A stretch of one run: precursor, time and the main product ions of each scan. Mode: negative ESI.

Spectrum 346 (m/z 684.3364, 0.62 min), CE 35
VS over 70%: 112.9850
S 30 to 70%: 96.1195, 119.0656, 184.1201, 413.1431, 436.4379, 437.4622, 480.7963, 506.3184, 625.8575

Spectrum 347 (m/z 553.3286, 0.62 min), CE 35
VS over 70%: 158.9747
S 30 to 70%: 100.9329, 171.9279, 275.1230, 288.6982, 373.1884, 394.6996, 444.4776

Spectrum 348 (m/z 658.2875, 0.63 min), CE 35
VS over 70%: 480.2954
S 30 to 70%: 612.3920
M 10 to 30%: 375.2368
W up to 10%: 100.1023, 158.9743, 197.1691, 216.2536, 306.0369, 432.5207, 462.2846

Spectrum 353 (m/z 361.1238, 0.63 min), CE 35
VS over 70%: 61.9878
S 30 to 70%: 173.4025
M 10 to 30%: 173.4120
W up to 10%: 61.7532, 83.2035, 91.2540, 100.5595, 111.5918, 180.1312, 181.5407

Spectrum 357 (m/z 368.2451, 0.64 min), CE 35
VS over 70%: 324.0916
S 30 to 70%: 199.0438, 224.0758, 296.0967
M 10 to 30%: 103.9293, 137.9216, 183.0497, 268.0657, 270.9674

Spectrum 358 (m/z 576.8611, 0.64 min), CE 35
VS over 70%: 304.9124
S 30 to 70%: 174.9555
M 10 to 30%: 323.3524, 354.2286, 356.3380, 402.1989, 419.9814, 493.2066, 540.1359, 567.0671

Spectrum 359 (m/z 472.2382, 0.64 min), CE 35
VS over 70%: 89.0229, 241.9367, 348.3840, 349.9019, 389.4742

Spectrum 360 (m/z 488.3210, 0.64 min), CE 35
VS over 70%: 75.9638, 171.9035, 246.2268, 312.3322, 318.6664, 390.1116, 430.8724, 461.3684

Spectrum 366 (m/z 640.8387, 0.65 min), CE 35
VS over 70%: 105.0945, 118.0628, 353.0690, 499.6672, 529.0738, 617.5187, 628.9187

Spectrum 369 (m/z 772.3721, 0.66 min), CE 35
VS over 70%: 115.9201, 158.9745, 172.0588, 501.4229, 505.5092
S 30 to 70%: 101.9334, 126.1346, 128.8315, 151.1805, 156.0359

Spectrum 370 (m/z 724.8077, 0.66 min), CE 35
VS over 70%: 248.9002, 316.8872
S 30 to 70%: 105.8482, 112.0665, 112.9857, 145.9837, 329.2107, 384.8749, 404.0999

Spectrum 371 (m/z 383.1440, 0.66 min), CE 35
VS over 70%: 67.9481, 84.0086, 105.8733, 186.1445, 246.8843, 279.8029, 343.4067

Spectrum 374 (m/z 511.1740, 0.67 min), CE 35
VS over 70%: 333.0715
S 30 to 70%: 102.9561, 112.9850, 238.9307, 306.9176, 465.1688
M 10 to 30%: 117.8978, 176.7901, 239.7738, 315.0621

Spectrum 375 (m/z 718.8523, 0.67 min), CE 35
VS over 70%: 174.9560, 242.9431
S 30 to 70%: 105.8918, 111.0675, 147.0546, 196.9739, 273.8407, 310.9296, 499.3561, 514.8320

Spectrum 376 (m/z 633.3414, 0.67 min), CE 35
VS over 70%: 147.3071, 147.3176, 173.4105
S 30 to 70%: 147.2984, 147.3267, 147.3353, 173.4008
M 10 to 30%: 90.4413, 123.5060, 369.6680

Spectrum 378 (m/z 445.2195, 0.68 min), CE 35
VS over 70%: 112.9849
S 30 to 70%: 68.9952
W up to 10%: 90.0565, 104.9531, 240.9267, 280.8831, 295.3555

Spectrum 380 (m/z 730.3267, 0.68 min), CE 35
VS over 70%: 100.9336, 462.2871, 552.3407, 684.4321
S 30 to 70%: 217.8562, 225.9781, 366.9439, 388.4212, 401.9078, 501.9928

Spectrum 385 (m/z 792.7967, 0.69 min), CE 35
VS over 70%: 248.8984, 646.5132
S 30 to 70%: 121.9172, 184.0427, 187.9015, 366.0943

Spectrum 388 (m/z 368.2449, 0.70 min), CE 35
VS over 70%: 324.0916
S 30 to 70%: 224.0759, 296.0969
M 10 to 30%: 69.9916, 70.9054, 159.1906, 199.0441, 212.8902, 268.0655

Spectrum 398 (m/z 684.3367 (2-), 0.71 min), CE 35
VS over 70%: 173.4077
S 30 to 70%: 147.3125
M 10 to 30%: 147.2940, 147.3022, 147.3218, 147.3311, 263.7699, 811.6630, 949.5771, 1129.5968

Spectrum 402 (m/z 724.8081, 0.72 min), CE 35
VS over 70%: 248.8999
S 30 to 70%: 105.8914, 179.0216, 248.9600, 316.8874, 320.2838, 384.8745, 452.8608, 520.8492, 627.1772

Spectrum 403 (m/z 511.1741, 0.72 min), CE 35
VS over 70%: 333.0721, 465.1678
S 30 to 70%: 102.9562, 238.9314
M 10 to 30%: 112.9850, 300.0882, 306.8573, 306.9181, 315.0612, 411.7119

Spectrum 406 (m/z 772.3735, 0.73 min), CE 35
VS over 70%: 100.9333, 115.9202, 158.9746, 209.1492, 449.1066
S 30 to 70%: 98.0817, 103.8754, 150.8734, 161.0929

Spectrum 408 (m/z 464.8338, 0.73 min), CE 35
VS over 70%: 260.8723
S 30 to 70%: 219.1962, 328.8596
M 10 to 30%: 104.1205, 129.0070, 170.8231, 245.9556, 247.1901, 297.1265

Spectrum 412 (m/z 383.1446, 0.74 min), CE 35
VS over 70%: 69.0355, 84.0086, 163.8449, 183.0018, 246.0033, 319.9095

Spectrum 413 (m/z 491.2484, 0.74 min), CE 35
VS over 70%: 100.9330, 158.9746
S 30 to 70%: 115.9200
M 10 to 30%: 445.3558
W up to 10%: 153.0475, 186.0122, 251.2331, 327.7240, 331.2651, 412.0403

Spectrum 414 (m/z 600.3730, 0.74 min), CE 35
VS over 70%: 554.3683
S 30 to 70%: 101.0238, 105.9722, 127.8862, 129.9143, 176.1479, 451.8347

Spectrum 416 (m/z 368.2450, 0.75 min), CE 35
VS over 70%: 296.0969, 324.0919
S 30 to 70%: 224.0760
M 10 to 30%: 85.9707, 105.9588, 179.9772, 199.0443, 227.0412, 268.1574, 282.9693

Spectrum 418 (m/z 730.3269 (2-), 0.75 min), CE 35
VS over 70%: 173.4086
M 10 to 30%: 173.3991, 873.1726, 977.8054, 1018.6039
W up to 10%: 235.9917, 313.4263, 322.9013, 775.6016, 947.5647

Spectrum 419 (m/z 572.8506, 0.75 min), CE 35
VS over 70%: 174.9549, 526.3340
S 30 to 70%: 164.9261, 248.1440, 269.0144, 352.7534, 358.2297, 447.7120, 470.4392, 473.9671

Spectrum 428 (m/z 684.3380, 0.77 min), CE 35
VS over 70%: 112.9848
S 30 to 70%: 84.0422, 267.1321, 356.8679, 426.8459
M 10 to 30%: 105.0485, 181.1944, 436.0757

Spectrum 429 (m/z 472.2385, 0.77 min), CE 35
VS over 70%: 94.1313, 105.8815, 110.8641, 113.9380, 145.8818, 318.9079, 468.4759

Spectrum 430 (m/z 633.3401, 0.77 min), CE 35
VS over 70%: 140.0774, 156.1932, 251.0615, 424.3215, 469.3332, 488.0763, 493.2047

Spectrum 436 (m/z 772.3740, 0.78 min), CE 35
VS over 70%: 100.9330, 287.6920, 339.4149, 568.9268, 613.2953
S 30 to 70%: 115.0296, 158.9742, 436.7817

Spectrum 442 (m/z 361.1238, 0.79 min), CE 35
VS over 70%: 61.9878
S 30 to 70%: 173.4050
M 10 to 30%: 147.2991, 147.3081, 147.3183
W up to 10%: 66.8175, 147.2897, 147.3271, 272.4521, 356.0722

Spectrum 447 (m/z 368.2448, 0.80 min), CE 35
VS over 70%: 324.0912
S 30 to 70%: 199.0450, 224.0759, 296.0963
M 10 to 30%: 69.0333, 148.0280, 156.9974, 181.0330, 268.0666, 346.7442

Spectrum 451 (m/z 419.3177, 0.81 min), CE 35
VS over 70%: 89.0238
S 30 to 70%: 148.9560, 284.9307, 357.2801, 375.2711
M 10 to 30%: 96.0712, 134.9872, 193.9764

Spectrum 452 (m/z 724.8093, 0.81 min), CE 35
VS over 70%: 248.9006
S 30 to 70%: 96.0654, 112.9857, 228.0926, 316.8874, 384.8757, 446.3197, 495.0733, 556.0027, 723.0561

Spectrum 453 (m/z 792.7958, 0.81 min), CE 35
VS over 70%: 248.8980, 277.8956, 316.8851, 426.0720, 452.8604, 500.3249, 520.8439, 537.2723
S 30 to 70%: 162.8537, 170.1453

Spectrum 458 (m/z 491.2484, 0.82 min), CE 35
VS over 70%: 100.9330, 158.9746
S 30 to 70%: 115.9200
M 10 to 30%: 445.3522
W up to 10%: 78.8826, 112.9851, 121.0067, 161.9894, 274.9552, 479.7397

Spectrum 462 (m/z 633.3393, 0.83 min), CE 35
VS over 70%: 140.0977, 164.8150, 280.1946, 399.3681, 537.6476

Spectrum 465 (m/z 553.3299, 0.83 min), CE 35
VS over 70%: 100.9330, 158.9749, 546.4004
S 30 to 70%: 216.9822, 247.7812, 316.8831, 325.2120, 444.9061, 466.7013

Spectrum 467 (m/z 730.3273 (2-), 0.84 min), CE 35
VS over 70%: 173.4103
S 30 to 70%: 173.4007, 684.4277
M 10 to 30%: 158.9749, 243.2821, 305.9260, 458.5042, 462.2840, 594.3817, 1369.3820

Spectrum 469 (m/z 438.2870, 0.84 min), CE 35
VS over 70%: 173.4105
S 30 to 70%: 173.4011
M 10 to 30%: 86.0147, 109.7824, 119.0578, 169.4467, 254.9227

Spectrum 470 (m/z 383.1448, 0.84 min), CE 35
VS over 70%: 84.0085
S 30 to 70%: 68.0732, 70.9612, 178.8958, 246.8834, 262.8688, 330.3646, 371.6825

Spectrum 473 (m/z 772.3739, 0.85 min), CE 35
VS over 70%: 158.9746, 476.7128
S 30 to 70%: 100.9330, 115.9199, 219.8995, 246.9553, 282.9742, 295.9001, 448.4433, 700.9933

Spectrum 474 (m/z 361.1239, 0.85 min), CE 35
VS over 70%: 61.9878
W up to 10%: 101.0889, 185.9897, 225.8987

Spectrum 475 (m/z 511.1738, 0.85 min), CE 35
VS over 70%: 333.0718, 465.1684
S 30 to 70%: 102.9563, 306.9167, 315.0618
M 10 to 30%: 83.9997, 112.9851, 238.8700, 280.3251, 442.4632

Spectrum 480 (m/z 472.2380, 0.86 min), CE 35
VS over 70%: 91.8809, 114.8559, 150.1694, 193.1336, 227.9180, 309.8701, 365.9274

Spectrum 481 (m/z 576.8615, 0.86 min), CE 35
VS over 70%: 174.9556, 304.9124
S 30 to 70%: 140.1265, 184.1430, 190.9627, 221.2237, 246.1403, 366.7510, 458.2868

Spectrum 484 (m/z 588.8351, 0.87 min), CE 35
VS over 70%: 173.4081, 384.8727, 452.8602
S 30 to 70%: 248.9592, 316.9463, 452.9204, 520.8469
M 10 to 30%: 173.3987, 542.8386, 588.8338

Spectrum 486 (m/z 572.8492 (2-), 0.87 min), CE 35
VS over 70%: 147.3097, 173.4008, 173.4103
S 30 to 70%: 147.2828, 147.3012, 147.3197, 147.3291, 174.9548, 406.5099, 1078.3495

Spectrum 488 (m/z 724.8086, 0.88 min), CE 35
VS over 70%: 248.9006, 452.8616
S 30 to 70%: 135.0757, 180.9729, 230.0663, 316.8871, 384.8756, 442.9611, 554.6288, 598.8209

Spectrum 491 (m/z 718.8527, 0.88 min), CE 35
VS over 70%: 174.9564
S 30 to 70%: 112.9857, 302.0690, 310.8713, 379.3330

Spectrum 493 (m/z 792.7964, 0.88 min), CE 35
VS over 70%: 316.8850
S 30 to 70%: 86.8725, 100.1043, 105.8642, 130.8306, 381.6872, 422.7494, 453.8203

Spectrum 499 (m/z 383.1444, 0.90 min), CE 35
VS over 70%: 84.0087, 246.8842
S 30 to 70%: 89.0293, 333.8029

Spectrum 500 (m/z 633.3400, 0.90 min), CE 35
VS over 70%: 175.1874, 196.2121, 228.1711, 275.3089, 303.9865, 400.9319

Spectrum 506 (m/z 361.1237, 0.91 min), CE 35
VS over 70%: 61.9878
W up to 10%: 63.0068, 93.0211, 122.0930, 243.8048

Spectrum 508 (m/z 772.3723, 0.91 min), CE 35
VS over 70%: 158.9747, 594.3788
S 30 to 70%: 100.9331, 186.1822, 262.7712, 588.4548, 626.2773, 658.3513
M 10 to 30%: 104.8639, 115.9199

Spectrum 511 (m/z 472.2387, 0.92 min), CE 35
VS over 70%: 74.9153, 75.8755, 117.0077, 128.8255, 325.1723, 432.7653

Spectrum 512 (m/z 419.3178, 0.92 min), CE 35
VS over 70%: 89.0238
S 30 to 70%: 105.9465, 148.9560, 357.2815
M 10 to 30%: 99.8879, 216.9441, 231.8921, 233.7929, 233.9827, 266.0529

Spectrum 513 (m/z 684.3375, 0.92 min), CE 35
VS over 70%: 112.9848
S 30 to 70%: 81.9585, 84.0761, 90.9570, 98.8899, 275.9858, 396.3705, 654.1083

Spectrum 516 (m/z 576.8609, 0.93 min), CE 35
VS over 70%: 173.4010, 173.4108, 174.9551, 304.9123
M 10 to 30%: 75.3015, 75.8189, 97.7376, 132.4726, 167.6031, 186.5936

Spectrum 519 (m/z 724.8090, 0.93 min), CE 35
VS over 70%: 248.9003, 316.8867
S 30 to 70%: 157.0883, 177.2032, 248.9603, 354.3115, 379.0066, 427.7388, 436.1646, 455.0793

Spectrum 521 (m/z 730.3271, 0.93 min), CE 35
VS over 70%: 115.9208, 158.9758, 552.3386, 684.4335
S 30 to 70%: 100.9336, 155.0731, 410.1384, 462.2875, 464.6515, 494.8862

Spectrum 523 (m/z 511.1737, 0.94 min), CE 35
VS over 70%: 102.9562, 333.0713
S 30 to 70%: 82.1053, 112.9852, 229.0140, 238.9299, 260.8823, 306.9174, 374.8457, 465.1705

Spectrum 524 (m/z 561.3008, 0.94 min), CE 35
VS over 70%: 112.9850, 136.0385, 201.7683, 277.9662, 343.7817, 555.8148

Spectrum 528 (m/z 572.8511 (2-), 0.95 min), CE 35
VS over 70%: 173.4087
M 10 to 30%: 164.9266, 342.2054, 368.8878, 526.3378, 702.6860, 858.5354, 953.5437, 960.2890, 1124.3713

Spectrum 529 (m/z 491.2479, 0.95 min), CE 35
VS over 70%: 100.9330, 158.9747
S 30 to 70%: 115.9200
M 10 to 30%: 331.2646
W up to 10%: 70.9738, 98.0320, 121.1646, 168.8833, 315.9320, 465.6632

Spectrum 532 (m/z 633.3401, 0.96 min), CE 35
VS over 70%: 106.0823, 128.9688, 146.8812, 153.8790, 185.0256, 217.0957, 223.2393, 238.2077, 344.3370, 562.3069

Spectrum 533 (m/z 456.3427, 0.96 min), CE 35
VS over 70%: 392.2348, 410.2448
M 10 to 30%: 100.9992, 126.8719, 192.1774, 195.1946, 205.7974, 210.0565

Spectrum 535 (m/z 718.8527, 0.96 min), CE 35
VS over 70%: 174.9564
S 30 to 70%: 123.1391, 310.8698, 348.3818, 439.8346, 477.2726, 695.5056

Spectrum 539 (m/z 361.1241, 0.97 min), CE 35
VS over 70%: 61.9878
W up to 10%: 74.0613, 171.0778, 189.1960, 233.7774, 243.1285, 332.7158

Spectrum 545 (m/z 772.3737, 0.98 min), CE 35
VS over 70%: 100.9329, 158.9746, 414.4941, 462.2856
S 30 to 70%: 105.9663, 183.0202, 188.8248, 377.8938, 409.3676, 410.1122

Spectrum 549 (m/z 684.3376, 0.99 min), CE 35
VS over 70%: 112.9847
S 30 to 70%: 93.0776, 105.9190, 115.0073, 209.2324, 372.7982, 380.0364, 382.4412, 494.3901, 547.3708

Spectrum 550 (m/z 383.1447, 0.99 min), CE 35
VS over 70%: 84.0085, 105.8955, 178.8967
S 30 to 70%: 71.0005, 108.8752, 153.9731, 278.9466, 292.2041, 302.0407, 363.0796

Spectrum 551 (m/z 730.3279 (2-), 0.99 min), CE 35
VS over 70%: 147.3106, 173.4012, 173.4109
S 30 to 70%: 147.3011, 147.3192, 147.3295, 462.2857, 552.3345, 594.3817, 684.4308

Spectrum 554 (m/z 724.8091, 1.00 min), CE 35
VS over 70%: 248.8994, 316.8870
S 30 to 70%: 90.9928, 102.9916, 103.9438, 186.8942, 313.8049, 384.8745, 452.8608, 654.4772

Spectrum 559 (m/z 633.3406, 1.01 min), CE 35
VS over 70%: 91.9823, 139.9103, 144.9713, 223.9901, 330.2132, 443.3123, 494.9864, 514.7450, 562.4710, 597.6545

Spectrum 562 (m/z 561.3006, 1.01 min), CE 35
VS over 70%: 100.8606, 145.9452, 215.8404, 324.3455, 339.1015

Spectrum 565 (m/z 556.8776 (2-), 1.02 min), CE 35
VS over 70%: 173.4052
M 10 to 30%: 216.9432, 221.4445, 284.9302, 352.9166, 453.8870, 656.5517, 950.1558
W up to 10%: 105.9341, 123.5585

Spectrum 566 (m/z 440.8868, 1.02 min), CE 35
VS over 70%: 174.9553
S 30 to 70%: 304.9127
M 10 to 30%: 87.9148, 113.0553, 190.2372, 228.1556, 335.1327

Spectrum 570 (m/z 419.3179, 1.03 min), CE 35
VS over 70%: 89.0238
S 30 to 70%: 148.9561, 216.9439, 357.2829
M 10 to 30%: 67.0121, 72.0878, 402.7142

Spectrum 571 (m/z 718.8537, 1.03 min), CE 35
VS over 70%: 174.9561, 242.9430, 310.8701
S 30 to 70%: 138.8902, 178.9326, 189.7700, 264.1650, 267.0840, 358.8000, 517.5915

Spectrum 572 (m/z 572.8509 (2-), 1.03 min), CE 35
VS over 70%: 147.3158, 173.4021
S 30 to 70%: 147.3060, 147.3254, 147.3338, 173.4117, 174.9554, 391.3177
M 10 to 30%: 147.2962, 656.7373

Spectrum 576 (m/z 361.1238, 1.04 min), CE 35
VS over 70%: 61.9878
W up to 10%: 61.0056, 77.9002, 81.9730, 84.0366, 176.8820, 192.9882, 203.9279

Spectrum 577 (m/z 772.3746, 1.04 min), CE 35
VS over 70%: 100.9329, 158.9744
S 30 to 70%: 249.8192, 274.8062, 318.9006, 404.3697, 405.3559, 458.1916, 594.3817, 726.4781

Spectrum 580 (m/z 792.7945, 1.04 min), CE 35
VS over 70%: 181.2147, 248.8981, 335.2974, 594.5446
S 30 to 70%: 105.9239, 112.9851, 204.8569

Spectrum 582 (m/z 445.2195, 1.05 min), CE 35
VS over 70%: 112.9849
M 10 to 30%: 68.9952
W up to 10%: 75.0454, 188.8013, 367.3398, 375.1392

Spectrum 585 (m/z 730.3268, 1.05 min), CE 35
VS over 70%: 158.9751, 462.2863, 684.4357
S 30 to 70%: 100.9339, 189.7991, 192.1081, 344.7786, 518.9973, 588.1815, 727.8309

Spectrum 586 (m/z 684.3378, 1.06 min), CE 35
VS over 70%: 112.9847
S 30 to 70%: 97.8539, 122.9389, 133.0283, 155.2021, 198.1606, 409.9563

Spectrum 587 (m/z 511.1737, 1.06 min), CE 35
VS over 70%: 333.0717
S 30 to 70%: 102.9565, 465.1683
M 10 to 30%: 166.0453, 180.0251, 238.9303, 398.1202, 434.2975, 457.4338, 479.8703

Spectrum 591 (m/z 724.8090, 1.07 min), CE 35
VS over 70%: 248.8997
S 30 to 70%: 87.0111, 99.1328, 258.8482, 274.8526, 623.1097

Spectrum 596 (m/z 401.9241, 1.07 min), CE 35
VS over 70%: 129.9752
S 30 to 70%: 76.9250, 85.9722, 255.8554, 350.0820, 365.4074, 386.1686

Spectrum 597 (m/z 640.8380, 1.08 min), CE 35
VS over 70%: 105.9363, 105.9405, 193.1637, 204.1308, 230.8988, 372.8028, 397.0033, 424.4858, 455.1983, 500.7594

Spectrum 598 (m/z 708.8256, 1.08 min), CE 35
VS over 70%: 161.8896, 194.8028, 224.8170, 387.9245, 404.8861, 461.7276, 497.7773, 568.6474, 618.5674, 634.7191

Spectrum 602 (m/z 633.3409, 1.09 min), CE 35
VS over 70%: 129.9755, 141.0238, 149.8071, 205.0844, 313.0959, 543.2709

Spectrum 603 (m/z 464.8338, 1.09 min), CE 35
VS over 70%: 260.8716
S 30 to 70%: 112.9848, 247.1268, 328.8587

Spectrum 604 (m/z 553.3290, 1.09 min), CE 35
VS over 70%: 158.9750
S 30 to 70%: 78.9918, 100.9330, 114.9426, 130.0031, 218.9080, 281.0551, 323.2330, 396.1233, 464.7647

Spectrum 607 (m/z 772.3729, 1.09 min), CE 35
VS over 70%: 100.9331, 158.9743, 726.4772
S 30 to 70%: 165.8096, 207.2323, 231.2351, 236.8607, 335.0066, 440.6645, 594.3791

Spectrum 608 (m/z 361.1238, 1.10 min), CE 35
VS over 70%: 61.9879
W up to 10%: 105.8915, 149.8616, 183.9557, 192.2447, 237.9345, 345.8695

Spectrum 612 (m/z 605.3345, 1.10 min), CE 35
VS over 70%: 100.9330, 158.9746
S 30 to 70%: 112.9851, 115.9201, 303.6944
M 10 to 30%: 105.9068, 106.0930, 111.0419, 275.0700, 354.9242

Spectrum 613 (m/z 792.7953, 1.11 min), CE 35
VS over 70%: 316.8849
S 30 to 70%: 210.0583, 248.8986, 289.9242, 374.2510, 384.8720, 520.8480, 554.2982, 628.0995, 653.6527

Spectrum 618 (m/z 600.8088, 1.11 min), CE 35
VS over 70%: 260.8711, 328.8594
S 30 to 70%: 81.0818, 86.0080, 105.9884, 133.9924, 469.6862

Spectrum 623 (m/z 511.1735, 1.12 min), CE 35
VS over 70%: 102.9562, 333.0721, 465.1686
S 30 to 70%: 100.9331, 112.9850, 238.9301, 271.2990

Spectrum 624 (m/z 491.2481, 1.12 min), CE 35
VS over 70%: 100.9330, 158.9745
S 30 to 70%: 115.9200
M 10 to 30%: 191.0230
W up to 10%: 114.9261, 177.1766, 255.7443, 371.6757, 415.7305, 476.5502

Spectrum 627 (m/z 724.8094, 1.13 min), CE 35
VS over 70%: 112.9858, 248.9003, 316.8870
S 30 to 70%: 134.0951, 151.8819, 320.9838, 365.9417, 384.8747, 452.8633, 489.1381

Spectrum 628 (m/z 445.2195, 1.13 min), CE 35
VS over 70%: 112.9849
S 30 to 70%: 68.9952
W up to 10%: 66.0573, 68.0057, 140.1183, 167.9105, 202.9913, 341.9339, 389.7156, 414.0185

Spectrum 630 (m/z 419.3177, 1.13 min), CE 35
VS over 70%: 89.0238
S 30 to 70%: 148.9560, 357.2809
M 10 to 30%: 93.9111, 111.9142, 158.9508, 169.1873, 216.9435, 331.6711, 377.0889

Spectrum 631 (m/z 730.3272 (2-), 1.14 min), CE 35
VS over 70%: 147.3100, 173.4096
S 30 to 70%: 147.3199, 173.4003, 552.3360, 684.4308
M 10 to 30%: 147.3009, 147.3378, 462.2851, 487.8264

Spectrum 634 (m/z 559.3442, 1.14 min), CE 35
VS over 70%: 112.9848
S 30 to 70%: 81.9450, 312.2828, 348.0616, 376.3503, 443.4537

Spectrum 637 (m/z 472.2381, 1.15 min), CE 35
VS over 70%: 173.4043
S 30 to 70%: 147.3063, 147.3154, 147.3248
M 10 to 30%: 113.7843, 147.2786, 147.2880, 147.2964, 147.3332, 204.3011

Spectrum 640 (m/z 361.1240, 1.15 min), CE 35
VS over 70%: 61.9878
W up to 10%: 66.9807, 165.1894, 183.1605, 201.9467, 213.9702

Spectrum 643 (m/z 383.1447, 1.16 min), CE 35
VS over 70%: 84.0085, 178.8966
S 30 to 70%: 78.9507, 130.0737, 144.0590, 158.1996, 213.1469, 288.9384, 359.9399

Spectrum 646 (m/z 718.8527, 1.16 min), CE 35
VS over 70%: 174.9563
S 30 to 70%: 214.2130, 242.9429, 310.8710, 377.4472, 491.9388, 524.7626, 548.5548, 654.1041
M 10 to 30%: 280.9541

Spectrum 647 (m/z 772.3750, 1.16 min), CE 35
VS over 70%: 100.9331, 158.9746, 286.2178, 491.5966, 594.3768
S 30 to 70%: 92.0884, 117.8905, 123.8474, 403.1649

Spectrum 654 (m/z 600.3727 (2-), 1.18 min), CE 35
VS over 70%: 147.3147, 173.4012, 173.4108
S 30 to 70%: 147.3054, 147.3240, 147.3328
M 10 to 30%: 147.2779, 193.1577, 294.4509, 763.4094

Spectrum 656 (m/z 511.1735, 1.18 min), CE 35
VS over 70%: 333.0722
S 30 to 70%: 102.9563, 112.9848, 158.9743, 238.8701, 238.9301, 260.8813, 315.0620, 465.1683, 502.7750

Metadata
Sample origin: Homo sapiens
Mass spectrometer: Obitrap ID-X Tribrid
Study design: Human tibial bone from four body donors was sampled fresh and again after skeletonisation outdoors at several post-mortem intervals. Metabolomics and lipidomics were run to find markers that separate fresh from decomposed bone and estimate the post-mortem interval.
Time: 2-10 days (fresh, pre-placement)
Clinical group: deceased body donor
Material: tibial bone
Decomposition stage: Fresh
Method: HILIC, negative ESI, metabolomics
Project: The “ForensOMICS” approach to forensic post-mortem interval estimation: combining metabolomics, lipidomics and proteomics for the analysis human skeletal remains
